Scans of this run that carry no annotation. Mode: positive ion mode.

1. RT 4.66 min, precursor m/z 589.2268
	186.113:99
	194.090:133
	216.075:828
	217.076:183
	237.021:80
	257.123:81
	265.145:86
	269.998:120
	357.127:78
	358.253:82
	369.201:129
	392.164:82
	395.143:131
	437.303:135
	450.963:86
	467.156:125
	479.933:110
	487.187:110
	517.266:93
	519.077:108
	529.307:91
	531.253:93
	538.076:89
	558.118:90
	560.940:106
	570.145:80
	587.291:86
	589.231:999

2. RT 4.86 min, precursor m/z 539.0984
	193.157:82
	245.031:61
	253.117:59
	269.041:81
	289.176:52
	297.151:59
	306.938:60
	310.965:53
	342.895:63
	343.110:72
	344.272:66
	367.064:77
	375.123:54
	377.075:62
	385.129:61
	395.124:77
	403.052:85
	422.161:67
	433.947:53
	435.052:58
	441.159:61
	443.062:58
	443.185:61
	503.183:57
	519.272:76
	536.289:57
	537.325:75
	539.097:999

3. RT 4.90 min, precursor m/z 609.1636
	224.049:133
	257.071:184
	267.171:222
	270.190:146
	281.153:131
	301.069:999
	302.077:171
	303.119:139
	313.225:103
	314.110:111
	321.108:176
	322.121:131
	379.032:105
	400.049:116
	417.216:109
	425.213:124
	439.235:137
	442.040:175
	455.170:135
	456.234:145
	472.167:113
	473.092:186
	498.669:131
	549.259:105
	550.194:109
	559.271:130
	577.348:115
	607.301:115

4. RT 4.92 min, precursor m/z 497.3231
	179.109:322
	184.117:141
	187.107:145
	191.073:211
	223.064:211
	241.062:228
	247.056:246
	267.196:147
	281.083:165
	296.122:133
	296.954:169
	298.184:119
	312.244:210
	334.877:147
	346.230:207
	360.173:137
	383.293:197
	421.007:139
	429.082:153
	433.070:149
	433.934:131
	439.274:359
	440.243:145
	441.176:177
	442.788:133
	454.932:127
	459.228:147
	497.327:999

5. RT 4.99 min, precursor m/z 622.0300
	193.161:99
	204.974:157
	249.043:135
	258.142:112
	265.026:92
	267.161:141
	285.107:95
	307.018:83
	331.953:86
	347.145:150
	355.304:96
	369.194:111
	378.066:87
	390.977:115
	392.104:96
	394.960:111
	407.337:166
	414.499:141
	469.153:125
	477.992:108
	482.499:134
	501.585:84
	506.170:99
	524.288:131
	545.281:105
	605.291:198
	620.352:122
	622.027:999

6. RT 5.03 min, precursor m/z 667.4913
	206.980:32
	221.118:30
	251.125:42
	251.954:32
	323.195:30
	325.228:63
	345.240:999
	346.241:220
	347.244:54
	363.248:151
	415.685:36
	423.146:31
	539.133:32
	635.269:34

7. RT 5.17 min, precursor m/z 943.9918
	186.113:109
	201.165:96
	216.875:109
	291.061:112
	360.751:147
	409.107:102
	429.195:103
	433.502:124
	451.988:109
	507.494:115
	513.578:145
	523.266:124
	541.448:151
	575.171:118
	609.269:113
	624.227:97
	672.042:100
	672.720:126
	682.620:141
	693.164:147
	742.632:134
	755.682:102
	810.155:124
	817.318:110
	820.432:103
	884.501:97
	909.022:129
	943.990:999

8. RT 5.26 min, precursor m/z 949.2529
	201.059:161
	217.193:150
	256.092:124
	287.052:276
	292.097:132
	293.085:160
	305.083:127
	325.111:195
	326.107:189
	326.141:124
	337.105:999
	338.103:353
	379.342:118
	435.143:140
	441.106:169
	476.908:171
	499.502:192
	507.515:137
	557.252:119
	592.561:135
	593.091:132
	618.990:153
	620.937:168
	688.029:124
	738.517:150
	787.961:134
	902.008:248
	917.133:124

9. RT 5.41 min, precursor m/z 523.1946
	200.143:61
	203.173:58
	210.964:56
	233.127:71
	233.152:57
	237.167:104
	241.151:61
	245.228:61
	262.878:66
	275.091:82
	287.150:59
	291.940:61
	294.231:64
	353.900:54
	356.857:64
	366.916:66
	378.255:61
	380.976:71
	389.333:56
	396.987:86
	401.212:64
	406.224:78
	441.303:72
	463.174:999
	464.177:221
	465.172:75
	478.241:68
	521.200:63

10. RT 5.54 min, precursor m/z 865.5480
	189.164:620
	190.165:144
	217.159:600
	218.161:90
	235.172:155
	243.097:105
	263.094:95
	271.014:83
	271.128:88
	288.211:85
	299.121:130
	333.200:103
	358.214:112
	361.204:181
	379.214:999
	379.271:90
	380.215:150
	385.183:97
	469.345:170
	525.062:87
	551.346:102
	559.690:126
	578.731:112
	627.544:83
	662.601:82
	739.009:112
	817.373:94
	863.475:118

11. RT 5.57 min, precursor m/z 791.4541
	189.992:57
	199.154:58
	219.115:49
	286.227:62
	297.258:75
	312.123:50
	312.256:52
	315.140:48
	369.101:67
	429.253:72
	432.166:56
	457.192:57
	467.164:75
	491.288:77
	515.587:66
	521.353:88
	526.743:49
	533.247:59
	640.067:54
	641.793:62
	652.981:55
	669.980:60
	692.351:52
	693.297:64
	695.277:57
	753.004:62
	756.009:55
	791.451:999

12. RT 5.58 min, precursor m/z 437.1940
	189.172:67
	193.121:79
	195.074:72
	219.018:97
	228.053:68
	228.170:96
	233.044:92
	233.218:85
	234.139:75
	251.179:51
	260.996:93
	270.190:95
	272.130:79
	296.845:81
	297.259:68
	298.264:67
	320.108:37
	321.207:44
	324.965:93
	339.077:92
	341.276:82
	371.048:94
	377.239:70
	393.279:73
	404.902:40
	417.117:44
	421.259:49
	437.192:999

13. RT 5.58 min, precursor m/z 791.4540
	175.040:56
	197.122:51
	209.147:98
	255.996:64
	309.134:79
	354.018:67
	355.180:47
	403.336:63
	414.969:78
	433.766:55
	505.312:54
	549.682:49
	560.979:82
	565.801:70
	589.187:57
	595.436:73
	604.345:47
	610.313:55
	651.157:52
	662.946:74
	676.690:48
	697.275:54
	704.852:47
	716.810:57
	732.248:57
	736.273:61
	788.418:59
	791.455:999

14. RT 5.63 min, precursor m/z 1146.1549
	223.139:167
	225.148:372
	227.089:181
	267.166:130
	273.198:162
	296.234:122
	315.053:145
	349.172:183
	365.232:150
	427.182:174
	503.380:159
	635.566:123
	674.998:134
	698.799:166
	768.312:125
	780.209:157
	786.205:208
	829.590:116
	837.804:136
	863.560:122
	877.295:146
	888.490:129
	929.271:118
	943.989:999
	944.980:153
	966.952:139
	1079.593:150
	1089.037:152

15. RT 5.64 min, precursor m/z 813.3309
	225.883:133
	235.105:158
	265.254:122
	277.058:213
	325.152:100
	338.115:174
	339.243:147
	407.227:106
	433.176:102
	441.183:261
	442.182:128
	444.153:158
	491.487:178
	493.397:205
	501.320:128
	507.317:110
	551.005:156
	558.693:114
	569.002:147
	618.226:106
	641.188:124
	692.055:139
	693.245:112
	725.437:118
	753.330:187
	765.073:207
	811.003:112
	813.326:999

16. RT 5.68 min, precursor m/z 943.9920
	297.236:105
	308.105:97
	341.016:83
	349.008:75
	386.975:174
	394.123:76
	424.489:84
	445.171:80
	476.234:76
	480.932:75
	485.366:76
	490.352:77
	498.498:77
	507.782:95
	514.325:82
	531.320:111
	563.793:87
	576.015:86
	589.185:74
	592.042:77
	655.243:73
	667.181:73
	674.391:74
	763.417:98
	855.194:85
	895.897:92
	906.317:75
	943.984:999

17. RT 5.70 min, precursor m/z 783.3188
	193.084:85
	203.047:108
	215.067:85
	222.092:83
	279.161:71
	386.057:104
	425.136:117
	453.195:73
	457.189:75
	479.339:112
	503.271:90
	573.213:95
	574.359:85
	589.185:100
	589.225:114
	599.299:72
	603.302:71
	621.277:145
	638.110:90
	640.952:96
	676.237:73
	684.996:71
	700.760:74
	721.289:95
	729.634:99
	763.937:71
	781.335:121
	783.312:999

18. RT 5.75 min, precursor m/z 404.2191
	175.015:312
	177.017:58
	180.120:62
	181.084:67
	226.175:67
	229.051:75
	231.078:125
	232.084:76
	237.041:68
	237.079:78
	248.165:88
	275.066:327
	276.080:61
	299.188:53
	301.265:54
	307.242:68
	327.224:73
	331.130:999
	331.251:79
	332.133:162
	332.815:67
	333.180:55
	340.100:82
	341.280:72
	355.249:54
	367.177:68
	369.159:58
	385.286:59

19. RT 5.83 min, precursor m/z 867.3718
	241.147:47
	263.037:33
	437.195:108
	438.189:30
	447.259:35
	453.166:999
	454.170:252
	455.167:161
	455.236:30
	456.171:59
	508.554:34
	605.015:37
	653.409:49
	661.061:30

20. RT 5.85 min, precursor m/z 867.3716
	191.105:149
	203.021:120
	280.769:191
	335.216:138
	344.137:160
	414.259:169
	414.995:138
	417.151:133
	432.165:160
	437.196:433
	440.029:224
	453.163:999
	455.166:124
	455.190:140
	497.021:158
	500.255:138
	552.147:237
	602.019:176
	618.138:138
	623.220:133
	656.185:129
	671.756:129
	709.330:127
	716.107:156
	761.938:127
	784.240:160
	807.331:158
	833.275:133

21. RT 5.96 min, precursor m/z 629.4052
	209.119:122
	265.156:113
	270.934:102
	295.018:137
	321.179:117
	330.175:195
	354.897:96
	356.109:96
	393.194:124
	395.329:104
	411.217:122
	466.319:108
	467.286:127
	468.146:108
	475.979:156
	476.137:171
	477.089:125
	497.361:151
	525.186:127
	537.991:124
	554.998:131
	562.315:101
	572.807:101
	583.561:133
	609.290:120
	610.384:120
	611.325:99
	629.401:999

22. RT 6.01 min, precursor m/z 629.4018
	233.111:113
	233.193:94
	241.028:103
	275.170:83
	282.276:76
	295.968:106
	300.217:91
	300.284:93
	318.326:186
	334.198:131
	335.026:104
	335.128:81
	392.803:94
	408.983:76
	447.207:84
	491.209:80
	516.211:126
	529.320:139
	539.183:106
	541.045:120
	583.167:79
	586.413:87
	609.367:83
	611.256:90
	614.154:141
	627.331:97
	627.388:77
	629.401:999

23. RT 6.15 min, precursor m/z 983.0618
	239.122:143
	281.076:173
	283.156:136
	325.030:245
	424.172:230
	451.302:130
	463.165:143
	479.117:164
	479.278:256
	599.257:143
	611.908:177
	641.360:132
	667.849:230
	676.288:151
	686.383:158
	704.004:132
	712.985:149
	725.668:175
	790.098:143
	807.049:147
	819.547:132
	849.478:166
	852.207:136
	907.187:166
	922.001:999
	940.150:162
	950.018:145
	981.411:141

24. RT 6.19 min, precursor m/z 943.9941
	191.045:220
	214.046:182
	222.148:177
	280.264:182
	295.055:228
	333.274:150
	353.260:146
	369.281:148
	392.189:165
	498.498:148
	505.181:146
	518.590:169
	526.074:167
	546.192:177
	633.309:186
	650.690:190
	665.295:158
	694.845:180
	720.775:150
	726.529:180
	744.288:194
	747.385:167
	765.376:171
	806.928:171
	847.143:258
	881.900:182
	941.521:175
	944.000:999

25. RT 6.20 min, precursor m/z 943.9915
	216.107:123
	253.186:114
	256.175:161
	268.031:147
	283.045:137
	294.284:141
	305.178:109
	326.272:109
	329.134:114
	337.273:141
	409.342:153
	439.270:118
	461.195:111
	465.735:111
	508.681:134
	518.343:172
	558.293:149
	625.150:131
	663.104:175
	689.253:131
	759.004:123
	771.459:117
	825.189:164
	841.335:109
	850.085:138
	887.418:137
	902.046:123
	943.993:999

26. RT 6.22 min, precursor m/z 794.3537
	237.160:156
	250.140:141
	267.100:128
	307.184:137
	321.172:149
	325.157:177
	341.800:202
	352.236:143
	353.230:130
	357.163:257
	377.277:164
	385.219:166
	417.215:133
	439.251:162
	513.150:164
	594.384:177
	599.229:133
	608.987:135
	623.255:137
	631.343:187
	647.360:143
	674.320:377
	700.159:202
	734.333:423
	735.341:200
	735.380:273
	736.396:149
	794.357:999

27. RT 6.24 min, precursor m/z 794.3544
	175.143:106
	213.168:99
	219.109:76
	240.146:83
	350.930:54
	356.219:72
	365.010:75
	372.951:67
	478.955:54
	493.732:107
	499.145:56
	520.291:74
	548.769:58
	557.223:63
	577.339:67
	603.075:64
	611.084:102
	611.226:96
	617.146:92
	625.307:102
	625.437:81
	684.339:86
	734.345:352
	734.397:90
	736.365:54
	741.249:62
	777.269:84
	794.356:999

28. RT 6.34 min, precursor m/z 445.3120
	172.091:74
	183.115:55
	234.916:61
	236.145:84
	248.248:87
	257.113:47
	269.183:21
	272.963:42
	277.918:59
	287.217:54
	297.103:51
	303.051:87
	313.201:50
	314.208:54
	317.178:59
	327.237:46
	332.224:59
	343.222:42
	369.231:78
	428.294:24
	428.367:56
	445.313:999

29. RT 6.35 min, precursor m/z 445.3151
	175.147:84
	185.016:92
	189.129:43
	221.133:62
	224.064:109
	225.053:87
	225.154:92
	229.192:119
	237.111:106
	239.178:92
	241.141:90
	251.179:106
	253.177:88
	256.043:104
	258.986:72
	260.952:90
	261.187:99
	276.218:105
	279.208:75
	323.271:84
	335.138:77
	363.260:129
	378.176:62
	379.172:59
	426.185:78
	427.355:67
	443.320:58
	445.311:999

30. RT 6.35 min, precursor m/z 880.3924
	181.099:122
	184.071:123
	190.956:112
	224.138:118
	251.091:145
	253.100:119
	273.080:111
	319.727:123
	373.164:106
	376.086:102
	376.709:118
	378.238:149
	414.270:95
	448.254:134
	547.044:116
	612.718:100
	638.961:118
	649.384:103
	655.234:111
	759.057:92
	804.666:166
	805.302:87
	820.368:337
	821.367:134
	824.618:93
	860.576:122
	865.042:106
	880.402:999

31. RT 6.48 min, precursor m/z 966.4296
	170.114:130
	187.068:198
	220.116:137
	249.071:148
	255.161:181
	289.092:193
	345.239:113
	377.211:112
	410.935:171
	435.038:165
	512.999:113
	605.064:175
	617.189:117
	657.338:115
	726.347:125
	762.423:161
	771.129:125
	789.212:160
	859.761:146
	860.892:128
	863.425:118
	889.031:181
	894.752:161
	907.398:156
	922.017:208
	962.643:120
	963.541:117
	966.427:999

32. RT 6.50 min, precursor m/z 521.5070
	202.099:628
	219.024:830
	223.144:653
	273.144:975
	316.222:524
	337.115:532
	371.347:604
	373.133:733
	386.477:878
	386.674:935
	389.043:774
	390.922:532
	391.982:532
	395.477:588
	396.861:693
	404.475:790
	407.125:556
	423.710:983
	424.479:999
	438.969:806
	455.049:580
	460.863:516
	469.282:685
	489.476:572
	500.242:516
	505.088:580
	507.493:781
	518.352:604

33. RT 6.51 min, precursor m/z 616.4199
	214.142:101
	240.179:95
	253.166:98
	304.202:101
	319.245:78
	332.218:78
	348.221:114
	349.090:113
	393.319:83
	431.280:91
	449.255:113
	450.716:120
	455.188:80
	461.282:79
	471.248:92
	483.301:100
	493.280:86
	519.323:83
	521.161:144
	527.279:102
	536.182:89
	564.212:82
	565.272:90
	573.180:84
	584.398:134
	598.413:999
	599.410:446
	601.442:78

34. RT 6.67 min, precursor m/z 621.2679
	179.114:500
	190.055:484
	205.103:636
	211.103:447
	260.993:415
	267.095:500
	307.189:379
	312.196:421
	322.056:421
	327.176:436
	340.981:379
	350.240:342
	367.201:368
	381.226:436
	410.174:662
	413.173:479
	418.242:342
	424.191:526
	425.083:400
	427.176:946
	461.349:347
	492.370:510
	542.356:384
	547.194:683
	566.203:368
	577.346:379
	591.267:558
	619.384:999

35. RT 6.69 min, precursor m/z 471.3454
	189.161:223
	197.127:99
	217.153:132
	227.166:110
	231.175:103
	233.195:108
	241.046:82
	243.136:78
	248.152:76
	263.161:89
	272.112:87
	275.218:90
	289.110:84
	291.029:89
	301.207:69
	313.222:101
	323.043:86
	324.228:100
	325.214:69
	329.215:71
	333.175:84
	353.197:72
	399.154:91
	416.271:79
	425.344:72
	442.326:99
	457.328:71
	471.351:999

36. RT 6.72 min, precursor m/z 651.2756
	195.101:45
	201.175:41
	205.046:439
	205.081:33
	207.046:37
	207.099:74
	216.073:147
	217.075:55
	229.086:48
	232.066:41
	233.079:399
	234.079:44
	247.129:152
	248.135:43
	335.219:74
	337.126:40
	337.173:39
	369.193:35
	373.173:35
	411.163:38
	426.172:49
	427.179:117
	441.186:127
	443.165:38
	457.185:224
	458.187:49
	459.203:44
	651.277:999

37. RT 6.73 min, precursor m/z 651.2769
	176.023:56
	193.099:53
	203.144:53
	205.046:540
	206.050:56
	207.097:99
	216.010:74
	221.120:44
	229.082:78
	233.080:155
	260.098:67
	318.208:128
	333.176:44
	335.216:88
	337.108:65
	339.211:45
	373.188:45
	423.188:54
	427.176:56
	430.157:51
	441.184:391
	442.196:84
	443.156:50
	457.182:282
	459.209:48
	526.233:48
	621.269:58
	651.280:999

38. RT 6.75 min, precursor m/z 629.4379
	196.898:72
	253.097:61
	285.120:85
	303.198:67
	317.208:999
	318.210:311
	319.320:95
	351.181:330
	354.209:63
	369.196:97
	397.919:67
	402.977:66
	434.293:73
	444.116:69
	454.251:81
	466.121:72
	469.048:59
	495.291:97
	498.183:74
	542.203:62
	553.197:61
	582.371:65
	591.199:95
	605.297:78
	609.386:230
	611.375:120
	626.401:83
	627.393:341

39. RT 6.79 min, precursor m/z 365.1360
	190.132:161
	197.055:133
	278.878:44
	279.042:91
	282.296:108
	284.294:117
	346.194:91
	365.137:999

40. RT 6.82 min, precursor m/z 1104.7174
	187.150:113
	230.990:101
	317.224:107
	328.294:134
	330.831:91
	396.369:97
	411.280:118
	413.189:101
	441.298:107
	502.872:160
	519.003:93
	542.140:130
	551.511:115
	561.502:145
	604.040:94
	622.266:122
	628.313:103
	638.359:111
	654.993:93
	681.643:105
	682.629:999
	683.635:430
	684.655:153
	704.394:106
	717.221:115
	811.557:128
	1025.945:98
	1102.587:121

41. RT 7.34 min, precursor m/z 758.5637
	184.073:999
	185.084:99
	187.067:88
	203.182:86
	247.164:154
	285.049:89
	291.196:100
	301.098:99
	314.990:86
	342.215:99
	346.953:104
	367.165:100
	369.204:99
	380.296:98
	381.144:84
	408.104:80
	463.238:127
	482.334:80
	523.476:119
	540.338:81
	550.559:83
	575.494:88
	607.347:122
	676.253:89
	691.057:109
	705.996:93
	721.008:132
	724.589:109

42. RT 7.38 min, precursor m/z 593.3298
	189.096:34
	232.044:36
	288.815:27
	300.280:33
	315.206:21
	316.776:37
	321.169:21
	333.141:36
	352.142:53
	352.227:29
	365.006:26
	409.001:16
	409.170:28
	430.968:27
	447.862:43
	457.270:37
	473.297:32
	474.285:39
	477.223:32
	509.259:38
	538.299:39
	547.007:30
	547.322:27
	557.382:33
	591.381:35
	593.328:999

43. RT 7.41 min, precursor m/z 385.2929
	201.092:77
	290.009:105
	299.044:119
	317.077:77
	322.914:37
	325.325:90
	365.820:74
	385.295:999

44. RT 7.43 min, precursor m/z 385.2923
	197.141:152
	236.143:74
	276.073:90
	286.160:112
	289.171:68
	296.731:74
	321.203:74
	325.330:83
	328.075:53
	333.135:124
	349.247:58
	350.198:91
	385.291:999

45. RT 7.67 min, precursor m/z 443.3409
	175.116:451
	185.129:917
	199.112:570
	199.146:903
	213.169:607
	217.120:584
	231.200:748
	269.193:607
	270.859:459
	281.153:444
	281.242:481
	287.199:614
	290.898:503
	297.245:644
	299.121:473
	308.223:792
	312.252:999
	315.232:451
	317.098:629
	321.218:525
	340.220:673
	345.281:637
	350.279:666
	371.284:651
	410.269:555
	425.382:695
	426.328:466
	441.322:422

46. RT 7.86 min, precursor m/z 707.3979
	208.861:33
	210.047:30
	269.108:32
	303.152:28
	313.234:31
	354.082:55
	361.275:35
	378.412:35
	389.281:27
	417.168:37
	453.351:26
	457.187:43
	458.933:45
	480.331:26
	480.937:26
	549.510:36
	553.303:27
	555.263:27
	564.986:32
	583.223:29
	619.393:26
	625.244:25
	651.498:29
	687.402:31
	705.383:43
	705.436:32
	705.563:27
	707.402:999

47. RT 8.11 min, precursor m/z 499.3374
	195.070:111
	218.070:41
	222.110:74
	223.145:95
	230.092:56
	233.117:75
	239.049:41
	241.154:97
	283.166:52
	293.183:84
	301.122:67
	327.275:68
	338.205:45
	350.303:73
	438.256:78
	479.348:62
	481.329:77
	481.926:33
	495.390:84
	497.284:50
	497.351:177
	497.452:76
	499.337:999

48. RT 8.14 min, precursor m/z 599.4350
	319.193:280
	319.305:31
	320.196:54
	337.205:999
	338.209:203
	355.215:79

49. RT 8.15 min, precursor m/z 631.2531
	259.089:64
	303.239:56
	337.103:55
	337.219:63
	414.196:63
	425.293:55
	470.242:69
	497.320:73
	499.236:58
	508.186:57
	511.243:58
	522.204:73
	537.226:999
	538.231:671
	555.238:401
	569.263:87
	571.236:130
	572.233:94
	574.232:63
	581.213:316
	582.228:324
	583.218:116
	587.260:255
	588.272:141
	613.232:155
	629.300:84
	629.427:94
	631.253:191

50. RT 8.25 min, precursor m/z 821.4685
	184.074:59
	198.129:56
	209.995:42
	211.133:43
	239.133:45
	246.995:60
	275.161:52
	300.986:45
	303.226:46
	313.270:47
	319.078:47
	429.372:61
	467.324:42
	475.183:41
	512.302:72
	513.188:39
	565.537:65
	567.315:45
	602.309:48
	605.548:45
	631.473:53
	713.805:60
	715.486:40
	738.316:43
	785.669:40
	818.007:45
	819.455:48
	821.467:999

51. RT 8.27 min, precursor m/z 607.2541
	201.161:55
	393.352:176
	411.371:62
	449.245:54
	474.240:102
	475.216:109
	476.230:75
	487.214:106
	501.233:199
	502.228:180
	529.223:367
	530.231:63
	531.245:57
	539.198:151
	540.217:55
	544.233:55
	547.235:166
	548.234:179
	550.243:60
	559.239:54
	561.259:71
	563.284:66
	569.316:63
	589.246:684
	590.245:396
	591.257:152
	592.272:60
	607.260:999

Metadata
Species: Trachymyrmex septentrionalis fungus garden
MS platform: maXis
Run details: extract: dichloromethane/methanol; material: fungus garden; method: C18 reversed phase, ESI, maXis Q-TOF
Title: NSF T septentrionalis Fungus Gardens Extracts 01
